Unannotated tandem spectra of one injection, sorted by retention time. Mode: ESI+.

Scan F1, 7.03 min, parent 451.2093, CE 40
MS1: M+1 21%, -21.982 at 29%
│ m/z │ Abundance │
│ 451.209 │ 100.0 │
│ 433.344 │ 0.9 │
│ 407.234 │ 1.0 │
│ 378.198 │ 0.8 │
│ 300.977 │ 1.9 │
│ 300.942 │ 0.8 │
│ 245.150 │ 0.7 │
│ 159.041 │ 0.6 │
│ 64.978 │ 1.0 │

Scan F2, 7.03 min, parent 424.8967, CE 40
│ m/z │ Abundance │
│ 357.201 │ 61.3 │
│ 300.952 │ 5.7 │
│ 288.922 │ 78.8 │
│ 270.185 │ 10.0 │
│ 268.170 │ 6.1 │
│ 258.186 │ 4.4 │
│ 220.935 │ 47.0 │
│ 215.174 │ 11.3 │
│ 215.148 │ 10.6 │
│ 107.086 │ 4.4 │
│ 95.086 │ 5.0 │
│ 90.977 │ 100.0 │
│ 69.071 │ 4.4 │
│ 55.055 │ 4.4 │

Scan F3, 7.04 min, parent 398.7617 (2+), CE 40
│ m/z │ Abundance │
│ 479.335 │ 18.6 │
│ 478.329 │ 76.9 │
│ 371.050 │ 47.2 │
│ 353.040 │ 38.1 │
│ 337.206 │ 60.0 │
│ 319.195 │ 100.0 │
│ 300.966 │ 28.0 │
│ 262.923 │ 28.2 │
│ 224.992 │ 16.6 │
│ 223.014 │ 20.0 │
│ 163.016 │ 18.9 │
│ 86.097 │ 38.4 │
│ 64.978 │ 27.0 │
│ 56.966 │ 19.5 │

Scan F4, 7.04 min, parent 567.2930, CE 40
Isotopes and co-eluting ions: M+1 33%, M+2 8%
│ m/z │ Abundance │
│ 567.291 │ 100.0 │
│ 362.925 │ 0.9 │
│ 323.184 │ 0.7 │
│ 289.053 │ 0.5 │
│ 226.951 │ 3.6 │
│ 163.112 │ 1.7 │
│ 158.964 │ 2.1 │
│ 90.977 │ 3.6 │
│ 63.034 │ 2.0 │
│ 63.030 │ 2.3 │

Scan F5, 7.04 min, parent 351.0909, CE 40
│ m/z │ Abundance │
│ 333.172 │ 27.6 │
│ 319.193 │ 7.7 │
│ 295.158 │ 7.3 │
│ 282.905 │ 11.5 │
│ 281.142 │ 100.0 │
│ 263.130 │ 96.7 │
│ 195.099 │ 7.4 │
│ 191.104 │ 28.1 │
│ 145.017 │ 8.5 │
│ 127.007 │ 10.0 │
│ 110.976 │ 8.0 │
│ 97.968 │ 6.5 │
│ 90.977 │ 18.3 │
│ 56.966 │ 25.5 │

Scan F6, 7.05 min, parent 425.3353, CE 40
│ m/z │ Abundance │
│ 425.333 │ 100.0 │
│ 358.206 │ 2.8 │
│ 357.201 │ 20.6 │
│ 288.922 │ 23.2 │
│ 270.185 │ 1.7 │
│ 258.185 │ 4.8 │
│ 240.174 │ 1.7 │
│ 220.934 │ 15.0 │
│ 215.923 │ 3.6 │
│ 215.896 │ 2.3 │
│ 157.101 │ 1.9 │
│ 109.101 │ 1.4 │
│ 90.977 │ 27.8 │
│ 81.070 │ 1.4 │

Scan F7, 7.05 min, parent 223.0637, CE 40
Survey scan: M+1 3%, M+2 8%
│ m/z │ Abundance │
│ 223.064 │ 100.0 │
│ 210.013 │ 2.6 │
│ 209.012 │ 83.3 │
│ 207.033 │ 20.5 │
│ 191.105 │ 4.5 │
│ 191.001 │ 12.2 │
│ 150.127 │ 2.7 │
│ 133.101 │ 5.8 │
│ 105.070 │ 2.6 │
│ 95.086 │ 3.6 │
│ 91.058 │ 5.9 │
│ 90.977 │ 2.9 │
│ 84.960 │ 3.8 │
│ 73.047 │ 11.3 │

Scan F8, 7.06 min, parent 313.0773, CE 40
│ m/z │ Abundance │
│ 300.062 │ 15.1 │
│ 299.062 │ 100.0 │
│ 297.046 │ 6.8 │
│ 284.030 │ 3.6 │
│ 283.030 │ 23.0 │
│ 281.051 │ 11.3 │
│ 266.999 │ 18.0 │
│ 265.020 │ 5.4 │
│ 91.058 │ 4.2 │
│ 73.047 │ 9.4 │
│ 57.071 │ 3.4 │

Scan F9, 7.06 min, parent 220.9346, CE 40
│ m/z │ Abundance │
│ 160.076 │ 4.3 │
│ 148.076 │ 3.3 │
│ 90.977 │ 100.0 │
│ 58.066 │ 53.2 │

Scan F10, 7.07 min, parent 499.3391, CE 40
│ m/z │ Abundance │
│ 499.346 │ 100.0 │
│ 486.795 │ 2.2 │
│ 475.201 │ 2.1 │
│ 453.148 │ 2.3 │
│ 300.980 │ 4.1 │
│ 300.942 │ 3.8 │
│ 226.952 │ 37.0 │
│ 215.217 │ 22.6 │
│ 158.964 │ 16.0 │
│ 143.002 │ 3.5 │
│ 98.976 │ 4.1 │
│ 90.977 │ 35.4 │
│ 64.978 │ 3.0 │
│ 56.965 │ 3.0 │

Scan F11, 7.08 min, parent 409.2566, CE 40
│ m/z │ Abundance │
│ 409.256 │ 100.0 │
│ 377.230 │ 3.5 │
│ 289.105 │ 3.1 │
│ 245.082 │ 2.7 │
│ 215.958 │ 9.9 │
│ 215.932 │ 3.0 │
│ 90.977 │ 7.9 │
│ 83.049 │ 3.1 │
│ 80.948 │ 3.7 │
│ 55.055 │ 3.4 │

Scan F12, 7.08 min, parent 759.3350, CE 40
│ m/z │ Abundance │
│ 759.330 │ 16.4 │
│ 185.077 │ 8.3 │
│ 184.073 │ 100.0 │
│ 177.055 │ 3.1 │
│ 125.000 │ 17.4 │
│ 86.097 │ 20.6 │
│ 60.082 │ 3.3 │

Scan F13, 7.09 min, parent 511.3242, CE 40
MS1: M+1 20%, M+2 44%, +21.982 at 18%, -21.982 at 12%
│ m/z │ Abundance │
│ 511.326 │ 100.0 │
│ 449.326 │ 1.9 │
│ 418.413 │ 1.6 │
│ 381.870 │ 1.7 │
│ 313.146 │ 1.5 │
│ 300.980 │ 4.7 │
│ 227.054 │ 2.2 │
│ 213.876 │ 3.9 │
│ 213.850 │ 21.4 │
│ 202.866 │ 1.4 │
│ 185.044 │ 3.9 │
│ 184.075 │ 1.8 │
│ 90.977 │ 3.3 │
│ 64.978 │ 2.2 │

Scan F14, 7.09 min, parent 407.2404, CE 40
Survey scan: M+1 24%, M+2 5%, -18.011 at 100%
│ m/z │ Abundance │
│ 407.239 │ 100.0 │
│ 389.231 │ 1.2 │
│ 375.249 │ 1.4 │
│ 343.222 │ 0.9 │
│ 300.964 │ 2.5 │
│ 269.140 │ 0.9 │
│ 157.101 │ 1.0 │
│ 135.003 │ 1.2 │
│ 131.086 │ 1.0 │
│ 121.101 │ 1.0 │
│ 95.086 │ 1.1 │
│ 93.070 │ 1.2 │
│ 81.070 │ 1.2 │
│ 56.965 │ 1.2 │

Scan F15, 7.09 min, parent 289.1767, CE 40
│ m/z │ Abundance │
│ 289.177 │ 38.3 │
│ 220.934 │ 59.3 │
│ 216.068 │ 3.1 │
│ 90.977 │ 100.0 │

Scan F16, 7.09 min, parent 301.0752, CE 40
│ m/z │ Abundance │
│ 301.080 │ 100.0 │
│ 287.025 │ 1.3 │
│ 285.028 │ 1.2 │
│ 258.050 │ 1.1 │
│ 255.126 │ 1.2 │
│ 245.079 │ 1.3 │
│ 244.265 │ 1.3 │
│ 174.128 │ 2.0 │
│ 131.085 │ 1.5 │
│ 119.086 │ 1.2 │
│ 107.086 │ 1.4 │
│ 93.070 │ 1.1 │
│ 84.960 │ 1.8 │
│ 56.965 │ 1.8 │

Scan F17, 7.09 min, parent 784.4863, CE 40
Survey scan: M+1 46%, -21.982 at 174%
│ m/z │ Abundance │
│ 784.484 │ 59.1 │
│ 462.208 │ 5.4 │
│ 461.204 │ 100.0 │
│ 461.129 │ 3.7 │
│ 448.220 │ 3.3 │
│ 430.207 │ 3.4 │
│ 300.946 │ 3.5 │
│ 213.810 │ 24.9 │
│ 213.785 │ 7.1 │
│ 198.974 │ 3.3 │
│ 184.073 │ 13.0 │
│ 142.948 │ 9.7 │
│ 124.938 │ 49.8 │
│ 86.097 │ 4.2 │

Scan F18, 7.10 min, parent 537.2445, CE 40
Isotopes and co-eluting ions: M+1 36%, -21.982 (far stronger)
│ m/z │ Abundance │
│ 537.244 │ 100.0 │
│ 509.249 │ 2.1 │
│ 340.199 │ 1.9 │
│ 308.136 │ 2.3 │
│ 260.135 │ 2.4 │
│ 220.034 │ 2.7 │
│ 209.066 │ 3.0 │
│ 172.035 │ 2.3 │
│ 161.067 │ 3.0 │
│ 142.063 │ 1.4 │
│ 117.004 │ 1.4 │
│ 87.978 │ 2.1 │
│ 71.983 │ 3.1 │
│ 62.982 │ 4.8 │

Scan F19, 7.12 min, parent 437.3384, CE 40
│ m/z │ Abundance │
│ 437.337 │ 100.0 │
│ 303.121 │ 98.5 │

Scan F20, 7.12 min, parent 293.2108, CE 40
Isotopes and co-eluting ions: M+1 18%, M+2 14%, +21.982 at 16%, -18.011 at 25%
│ m/z │ Abundance │
│ 293.209 │ 100.0 │
│ 275.200 │ 2.2 │
│ 216.051 │ 1.8 │
│ 165.128 │ 2.3 │
│ 121.065 │ 4.0 │
│ 107.049 │ 1.5 │
│ 95.086 │ 1.8 │
│ 95.050 │ 2.8 │
│ 93.070 │ 2.0 │
│ 90.977 │ 1.7 │
│ 81.070 │ 2.6 │
│ 79.055 │ 1.7 │
│ 67.055 │ 2.2 │
│ 55.055 │ 1.8 │

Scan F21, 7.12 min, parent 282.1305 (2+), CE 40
│ m/z │ Abundance │
│ 282.131 │ 23.3 │
│ 275.625 │ 29.6 │
│ 275.123 │ 100.0 │
│ 266.118 │ 32.9 │
│ 265.254 │ 12.6 │
│ 247.243 │ 13.0 │
│ 213.372 │ 35.7 │
│ 97.102 │ 15.4 │
│ 95.086 │ 10.0 │
│ 83.086 │ 14.7 │
│ 72.081 │ 17.6 │
│ 69.071 │ 23.7 │
│ 57.071 │ 12.5 │
│ 55.055 │ 12.4 │

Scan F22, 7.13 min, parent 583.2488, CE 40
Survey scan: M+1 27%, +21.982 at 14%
│ m/z │ Abundance │
│ 537.243 │ 53.6 │
│ 515.263 │ 100.0 │
│ 491.246 │ 6.6 │
│ 317.056 │ 4.5 │
│ 300.950 │ 8.5 │
│ 279.091 │ 10.6 │
│ 268.976 │ 4.6 │
│ 215.263 │ 9.8 │
│ 215.237 │ 46.1 │
│ 184.073 │ 4.5 │
│ 136.055 │ 4.6 │
│ 90.977 │ 4.3 │
│ 64.978 │ 10.8 │

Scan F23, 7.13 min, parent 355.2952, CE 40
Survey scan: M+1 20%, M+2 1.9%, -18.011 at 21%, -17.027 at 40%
│ m/z │ Abundance │
│ 355.294 │ 60.3 │
│ 338.277 │ 10.3 │
│ 337.285 │ 100.0 │
│ 309.294 │ 5.2 │
│ 308.258 │ 41.4 │
│ 290.247 │ 6.6 │
│ 285.010 │ 9.2 │
│ 215.052 │ 9.9 │
│ 140.067 │ 6.2 │
│ 73.050 │ 5.6 │
│ 70.068 │ 38.5 │
│ 70.063 │ 27.3 │
│ 69.073 │ 5.3 │
│ 58.067 │ 7.7 │

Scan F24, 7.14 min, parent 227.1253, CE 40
│ m/z │ Abundance │
│ 227.122 │ 18.2 │
│ 158.964 │ 18.8 │
│ 90.977 │ 100.0 │

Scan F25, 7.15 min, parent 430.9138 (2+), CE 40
│ m/z │ Abundance │
│ 415.036 │ 3.2 │
│ 413.362 │ 6.4 │
│ 412.357 │ 14.9 │
│ 408.712 │ 3.2 │
│ 399.249 │ 3.2 │
│ 344.976 │ 4.0 │
│ 300.956 │ 3.1 │
│ 262.217 │ 3.8 │
│ 226.951 │ 100.0 │
│ 216.945 │ 3.3 │
│ 216.918 │ 8.9 │
│ 158.964 │ 44.8 │
│ 90.977 │ 87.2 │

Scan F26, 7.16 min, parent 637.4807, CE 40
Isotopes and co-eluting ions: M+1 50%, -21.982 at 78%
│ m/z │ Abundance │
│ 637.485 │ 100.0 │
│ 603.489 │ 3.9 │
│ 524.323 │ 3.9 │
│ 300.962 │ 8.1 │
│ 299.003 │ 3.3 │
│ 268.184 │ 3.6 │
│ 181.116 │ 3.4 │
│ 113.045 │ 3.4 │

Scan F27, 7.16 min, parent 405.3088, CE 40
│ m/z │ Abundance │
│ 405.313 │ 100.0 │
│ 390.193 │ 3.3 │
│ 388.254 │ 4.0 │
│ 387.253 │ 17.1 │
│ 374.264 │ 2.7 │
│ 300.949 │ 3.0 │
│ 200.952 │ 4.7 │
│ 102.981 │ 2.5 │
│ 90.977 │ 4.3 │
│ 80.948 │ 2.4 │
│ 78.898 │ 2.7 │
│ 64.978 │ 8.7 │

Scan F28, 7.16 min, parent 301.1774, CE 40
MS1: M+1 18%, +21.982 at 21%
│ m/z │ Abundance │
│ 301.179 │ 100.0 │
│ 286.048 │ 0.5 │
│ 284.296 │ 0.7 │
│ 106.086 │ 0.5 │
│ 88.076 │ 0.6 │

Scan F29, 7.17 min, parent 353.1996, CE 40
│ m/z │ Abundance │
│ 353.198 │ 81.9 │
│ 336.254 │ 8.9 │
│ 335.193 │ 8.9 │
│ 261.219 │ 4.3 │
│ 259.122 │ 39.5 │
│ 255.128 │ 5.1 │
│ 242.115 │ 6.1 │
│ 241.111 │ 100.0 │
│ 223.101 │ 13.7 │
│ 205.074 │ 6.6 │
│ 194.115 │ 4.3 │
│ 187.065 │ 6.7 │
│ 90.977 │ 4.8 │
│ 56.966 │ 21.3 │

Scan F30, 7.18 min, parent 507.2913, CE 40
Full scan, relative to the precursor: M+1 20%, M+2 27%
│ m/z │ Abundance │
│ 507.291 │ 100.0 │
│ 300.984 │ 2.6 │
│ 259.094 │ 2.6 │
│ 213.825 │ 2.7 │
│ 213.789 │ 1.8 │
│ 213.757 │ 7.5 │
│ 203.053 │ 9.8 │
│ 183.040 │ 1.6 │
│ 91.868 │ 1.6 │
│ 90.977 │ 2.3 │
│ 81.070 │ 1.7 │
│ 64.978 │ 1.5 │
│ 58.924 │ 1.6 │
│ 55.067 │ 1.7 │

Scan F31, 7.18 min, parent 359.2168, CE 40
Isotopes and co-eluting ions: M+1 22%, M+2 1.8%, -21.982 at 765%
│ m/z │ Abundance │
│ 359.216 │ 100.0 │
│ 229.117 │ 2.8 │
│ 216.057 │ 0.6 │
│ 216.030 │ 1.0 │

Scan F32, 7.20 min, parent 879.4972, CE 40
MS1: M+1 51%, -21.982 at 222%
│ m/z │ Abundance │
│ 879.497 │ 43.0 │
│ 461.205 │ 5.8 │
│ 437.204 │ 3.1 │
│ 305.001 │ 4.2 │
│ 300.959 │ 4.2 │
│ 286.990 │ 100.0 │
│ 283.020 │ 4.0 │
│ 268.980 │ 5.1 │
│ 124.938 │ 6.6 │

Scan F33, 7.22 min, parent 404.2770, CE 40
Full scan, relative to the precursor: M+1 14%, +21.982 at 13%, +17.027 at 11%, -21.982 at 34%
│ m/z │ Abundance │
│ 404.280 │ 100.0 │
│ 377.216 │ 1.6 │
│ 323.749 │ 1.2 │
│ 300.963 │ 2.1 │
│ 252.256 │ 1.1 │
│ 250.004 │ 1.1 │
│ 202.151 │ 1.0 │
│ 200.953 │ 2.6 │
│ 135.038 │ 1.1 │
│ 105.070 │ 2.6 │
│ 90.977 │ 2.2 │
│ 64.978 │ 2.4 │
│ 62.983 │ 1.6 │
│ 56.965 │ 1.2 │

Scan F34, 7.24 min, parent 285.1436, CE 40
│ m/z │ Abundance │
│ 285.147 │ 100.0 │
│ 271.087 │ 3.1 │
│ 270.053 │ 4.5 │
│ 242.057 │ 5.8 │
│ 95.086 │ 3.8 │
│ 95.049 │ 3.4 │
│ 91.055 │ 3.4 │
│ 90.977 │ 3.4 │
│ 84.960 │ 3.4 │
│ 81.070 │ 3.3 │
│ 80.948 │ 5.9 │
│ 69.071 │ 3.7 │
│ 62.982 │ 5.8 │
│ 57.071 │ 3.2 │

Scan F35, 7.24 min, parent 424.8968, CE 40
│ m/z │ Abundance │
│ 357.201 │ 23.4 │
│ 300.958 │ 7.1 │
│ 288.922 │ 82.2 │
│ 220.935 │ 52.3 │
│ 215.089 │ 5.1 │
│ 214.192 │ 8.3 │
│ 214.166 │ 15.7 │
│ 165.091 │ 4.5 │
│ 105.070 │ 3.0 │
│ 95.086 │ 4.1 │
│ 90.977 │ 100.0 │
│ 81.070 │ 3.5 │

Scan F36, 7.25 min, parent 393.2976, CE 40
│ m/z │ Abundance │
│ 377.760 │ 32.9 │
│ 375.253 │ 80.4 │
│ 361.237 │ 100.0 │
│ 324.892 │ 55.9 │
│ 311.058 │ 90.4 │
│ 300.951 │ 31.5 │
│ 120.081 │ 44.3 │
│ 84.960 │ 39.2 │
│ 64.978 │ 54.8 │

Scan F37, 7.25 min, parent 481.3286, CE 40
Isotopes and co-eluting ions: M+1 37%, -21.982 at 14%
│ m/z │ Abundance │
│ 481.327 │ 100.0 │
│ 437.269 │ 3.4 │
│ 422.805 │ 2.7 │
│ 412.866 │ 2.2 │
│ 395.233 │ 2.5 │
│ 394.230 │ 2.4 │
│ 300.974 │ 6.3 │
│ 282.906 │ 3.9 │
│ 214.145 │ 7.3 │
│ 214.119 │ 19.4 │
│ 208.769 │ 2.0 │
│ 203.053 │ 2.9 │
│ 103.111 │ 1.9 │
│ 90.977 │ 2.9 │

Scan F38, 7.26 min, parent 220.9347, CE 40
│ m/z │ Abundance │
│ 148.076 │ 3.7 │
│ 90.977 │ 100.0 │
│ 58.066 │ 50.3 │

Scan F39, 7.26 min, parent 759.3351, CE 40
│ m/z │ Abundance │
│ 759.333 │ 15.2 │
│ 185.077 │ 8.7 │
│ 184.073 │ 100.0 │
│ 125.000 │ 19.7 │
│ 86.097 │ 21.7 │
│ 60.082 │ 3.8 │

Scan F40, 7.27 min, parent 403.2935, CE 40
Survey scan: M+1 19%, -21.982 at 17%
│ m/z │ Abundance │
│ 403.292 │ 100.0 │
│ 385.236 │ 2.5 │
│ 334.914 │ 2.2 │
│ 300.964 │ 2.1 │
│ 288.922 │ 2.0 │
│ 220.934 │ 2.5 │
│ 213.089 │ 1.4 │
│ 193.096 │ 1.5 │
│ 105.070 │ 1.8 │
│ 90.977 │ 7.5 │
│ 64.978 │ 1.7 │
│ 62.982 │ 1.5 │

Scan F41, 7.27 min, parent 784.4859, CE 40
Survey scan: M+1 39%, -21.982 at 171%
│ m/z │ Abundance │
│ 784.484 │ 53.5 │
│ 709.401 │ 4.0 │
│ 462.209 │ 4.7 │
│ 461.203 │ 100.0 │
│ 448.220 │ 3.3 │
│ 430.208 │ 3.7 │
│ 300.978 │ 8.6 │
│ 300.937 │ 3.7 │
│ 198.975 │ 4.4 │
│ 184.073 │ 11.7 │
│ 176.992 │ 3.3 │
│ 142.948 │ 10.5 │
│ 124.937 │ 38.7 │

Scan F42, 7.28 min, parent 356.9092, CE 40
│ m/z │ Abundance │
│ 339.189 │ 5.6 │
│ 325.168 │ 4.5 │
│ 300.967 │ 4.2 │
│ 288.922 │ 70.7 │
│ 287.007 │ 7.1 │
│ 220.935 │ 56.7 │
│ 217.082 │ 8.1 │
│ 91.058 │ 7.4 │
│ 90.977 │ 100.0 │
│ 84.960 │ 3.9 │
│ 81.070 │ 6.1 │
│ 77.969 │ 7.3 │
│ 73.048 │ 11.9 │
│ 62.982 │ 10.4 │

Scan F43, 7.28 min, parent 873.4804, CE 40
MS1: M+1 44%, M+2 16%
│ m/z │ Abundance │
│ 873.478 │ 45.1 │
│ 631.458 │ 7.9 │
│ 596.774 │ 7.8 │
│ 337.204 │ 16.1 │
│ 319.193 │ 18.2 │
│ 316.993 │ 26.1 │
│ 300.957 │ 21.6 │
│ 298.985 │ 25.5 │
│ 280.974 │ 11.6 │
│ 213.806 │ 100.0 │
│ 190.963 │ 7.6 │
│ 172.953 │ 20.0 │
│ 154.941 │ 51.2 │
│ 136.931 │ 42.7 │

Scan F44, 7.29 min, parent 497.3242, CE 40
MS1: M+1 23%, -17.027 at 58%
│ m/z │ Abundance │
│ 497.324 │ 100.0 │
│ 373.234 │ 4.4 │
│ 300.960 │ 6.3 │
│ 292.922 │ 2.7 │
│ 213.844 │ 2.3 │
│ 213.809 │ 12.5 │
│ 213.770 │ 7.3 │
│ 184.075 │ 4.7 │
│ 156.954 │ 3.3 │
│ 146.982 │ 2.3 │
│ 124.999 │ 2.3 │
│ 104.107 │ 3.0 │
│ 90.977 │ 2.3 │
│ 64.978 │ 3.1 │

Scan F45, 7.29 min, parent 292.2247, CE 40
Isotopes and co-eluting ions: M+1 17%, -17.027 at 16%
│ m/z │ Abundance │
│ 292.224 │ 100.0 │
│ 279.090 │ 0.8 │
│ 275.200 │ 0.6 │
│ 233.108 │ 0.6 │
│ 224.926 │ 0.5 │
│ 156.955 │ 1.1 │
│ 90.977 │ 1.8 │
│ 81.070 │ 0.6 │

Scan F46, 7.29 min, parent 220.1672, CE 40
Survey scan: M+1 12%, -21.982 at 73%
│ m/z │ Abundance │
│ 220.168 │ 28.2 │
│ 216.137 │ 6.7 │
│ 90.977 │ 100.0 │
│ 58.066 │ 31.0 │

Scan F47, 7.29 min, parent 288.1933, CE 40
│ m/z │ Abundance │
│ 288.193 │ 45.9 │
│ 220.934 │ 64.2 │
│ 215.057 │ 4.8 │
│ 90.977 │ 100.0 │

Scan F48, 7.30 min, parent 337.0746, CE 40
│ m/z │ Abundance │
│ 337.075 │ 100.0 │
│ 300.980 │ 6.5 │
│ 213.486 │ 27.4 │

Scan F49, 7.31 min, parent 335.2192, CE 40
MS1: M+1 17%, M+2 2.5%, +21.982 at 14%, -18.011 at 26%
│ m/z │ Abundance │
│ 335.217 │ 100.0 │
│ 317.204 │ 2.6 │
│ 303.211 │ 1.3 │
│ 289.196 │ 3.4 │
│ 247.148 │ 1.1 │
│ 221.133 │ 1.2 │
│ 220.130 │ 0.7 │
│ 216.022 │ 3.4 │
│ 207.117 │ 1.5 │
│ 206.114 │ 1.2 │
│ 195.118 │ 0.8 │
│ 94.026 │ 0.8 │
│ 90.977 │ 1.9 │
│ 81.019 │ 1.5 │

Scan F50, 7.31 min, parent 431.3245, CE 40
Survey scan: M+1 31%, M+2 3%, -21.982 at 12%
│ m/z │ Abundance │
│ 431.328 │ 100.0 │
│ 408.712 │ 2.0 │
│ 400.242 │ 1.2 │
│ 227.954 │ 1.4 │
│ 226.952 │ 37.4 │
│ 226.926 │ 1.2 │
│ 158.964 │ 15.1 │
│ 119.086 │ 1.5 │
│ 90.977 │ 36.6 │
│ 73.047 │ 1.8 │

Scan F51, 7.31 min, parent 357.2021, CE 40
│ m/z │ Abundance │
│ 357.201 │ 100.0 │
│ 339.189 │ 2.8 │
│ 325.168 │ 2.2 │
│ 300.969 │ 4.3 │
│ 288.922 │ 29.3 │
│ 287.008 │ 1.6 │
│ 220.935 │ 23.7 │
│ 217.081 │ 2.6 │
│ 91.058 │ 5.4 │
│ 90.977 │ 43.4 │
│ 73.047 │ 5.8 │
│ 62.982 │ 3.1 │
│ 57.070 │ 1.4 │

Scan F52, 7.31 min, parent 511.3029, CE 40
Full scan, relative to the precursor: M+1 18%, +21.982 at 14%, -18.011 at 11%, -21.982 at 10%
│ m/z │ Abundance │
│ 511.305 │ 100.0 │
│ 493.252 │ 2.7 │
│ 479.295 │ 2.1 │
│ 451.246 │ 1.9 │
│ 443.168 │ 14.1 │
│ 375.182 │ 7.3 │
│ 357.169 │ 1.9 │
│ 300.973 │ 3.6 │
│ 281.069 │ 1.5 │
│ 185.042 │ 2.7 │
│ 184.074 │ 2.3 │
│ 159.967 │ 1.4 │
│ 90.977 │ 2.1 │
│ 64.978 │ 1.6 │

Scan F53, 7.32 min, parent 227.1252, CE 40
│ m/z │ Abundance │
│ 227.124 │ 18.5 │
│ 158.964 │ 17.9 │
│ 90.977 │ 100.0 │

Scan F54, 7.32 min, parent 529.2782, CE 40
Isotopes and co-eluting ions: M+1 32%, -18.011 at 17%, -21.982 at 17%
│ m/z │ Abundance │
│ 529.275 │ 100.0 │
│ 409.235 │ 1.1 │
│ 392.877 │ 3.3 │
│ 324.892 │ 1.1 │
│ 300.975 │ 1.8 │
│ 256.904 │ 2.0 │
│ 215.133 │ 9.4 │
│ 215.107 │ 2.6 │
│ 135.116 │ 0.9 │
│ 90.977 │ 1.7 │
│ 64.978 │ 2.4 │
│ 59.012 │ 0.8 │

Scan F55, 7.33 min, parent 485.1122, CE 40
│ m/z │ Abundance │
│ 485.113 │ 100.0 │
│ 471.181 │ 2.5 │
│ 467.309 │ 2.8 │
│ 409.180 │ 2.3 │
│ 359.217 │ 5.7 │
│ 300.974 │ 3.6 │
│ 267.242 │ 1.9 │
│ 222.927 │ 2.2 │
│ 150.862 │ 2.0 │
│ 118.852 │ 2.0 │
│ 90.977 │ 2.7 │
│ 64.978 │ 3.7 │
│ 53.902 │ 2.9 │
│ 53.900 │ 2.9 │

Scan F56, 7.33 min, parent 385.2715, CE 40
│ m/z │ Abundance │
│ 385.275 │ 72.1 │
│ 371.210 │ 29.1 │
│ 354.203 │ 9.5 │
│ 353.200 │ 100.0 │
│ 335.189 │ 16.1 │
│ 300.980 │ 8.5 │
│ 300.936 │ 4.0 │
│ 259.122 │ 6.7 │
│ 259.087 │ 12.4 │
│ 241.111 │ 17.4 │
│ 241.074 │ 11.4 │
│ 223.102 │ 3.6 │
│ 199.065 │ 3.7 │
│ 56.965 │ 9.4 │

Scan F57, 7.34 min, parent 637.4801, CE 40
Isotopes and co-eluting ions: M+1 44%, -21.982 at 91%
│ m/z │ Abundance │
│ 637.487 │ 100.0 │
│ 620.290 │ 4.7 │
│ 619.289 │ 13.0 │
│ 300.961 │ 7.7 │
│ 216.926 │ 30.5 │
│ 164.896 │ 3.9 │
│ 150.045 │ 3.9 │
│ 107.045 │ 3.6 │
│ 69.907 │ 3.7 │

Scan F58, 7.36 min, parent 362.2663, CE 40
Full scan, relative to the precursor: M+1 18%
│ m/z │ Abundance │
│ 362.268 │ 100.0 │
│ 334.204 │ 2.1 │
│ 331.190 │ 0.5 │
│ 330.130 │ 1.2 │
│ 316.225 │ 0.8 │
│ 300.953 │ 0.9 │
│ 245.071 │ 0.5 │
│ 226.952 │ 5.8 │
│ 215.063 │ 3.5 │
│ 215.038 │ 0.7 │
│ 158.964 │ 6.9 │
│ 90.977 │ 13.2 │
│ 84.960 │ 1.0 │
│ 56.965 │ 0.6 │

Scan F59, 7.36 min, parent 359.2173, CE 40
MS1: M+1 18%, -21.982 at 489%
│ m/z │ Abundance │
│ 359.217 │ 100.0 │
│ 341.206 │ 1.6 │
│ 327.186 │ 1.4 │
│ 313.203 │ 0.9 │
│ 300.962 │ 3.6 │
│ 247.093 │ 1.3 │
│ 187.112 │ 0.9 │
│ 90.977 │ 1.0 │
│ 84.960 │ 0.7 │
│ 67.055 │ 0.7 │
│ 62.982 │ 1.1 │
│ 56.966 │ 0.7 │

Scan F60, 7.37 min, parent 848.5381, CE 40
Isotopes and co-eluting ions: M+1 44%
│ m/z │ Abundance │
│ 780.551 │ 44.2 │
│ 721.295 │ 9.3 │
│ 543.733 │ 9.4 │
│ 300.971 │ 35.5 │
│ 231.866 │ 10.5 │
│ 214.239 │ 100.0 │
│ 214.213 │ 36.3 │
│ 146.982 │ 35.1 │
│ 95.087 │ 8.3 │
│ 86.097 │ 16.9 │
│ 65.038 │ 9.7 │

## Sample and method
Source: Triticum aestivum
Mass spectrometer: Thermo Q Exactive HF-X Orbitrap
Method: positive polarity, C18
Material: grain
Strain: Zhoumai 22
Extract: 80% methanol
Sample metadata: sample source: wheat grains; cultivar: ZM22
Data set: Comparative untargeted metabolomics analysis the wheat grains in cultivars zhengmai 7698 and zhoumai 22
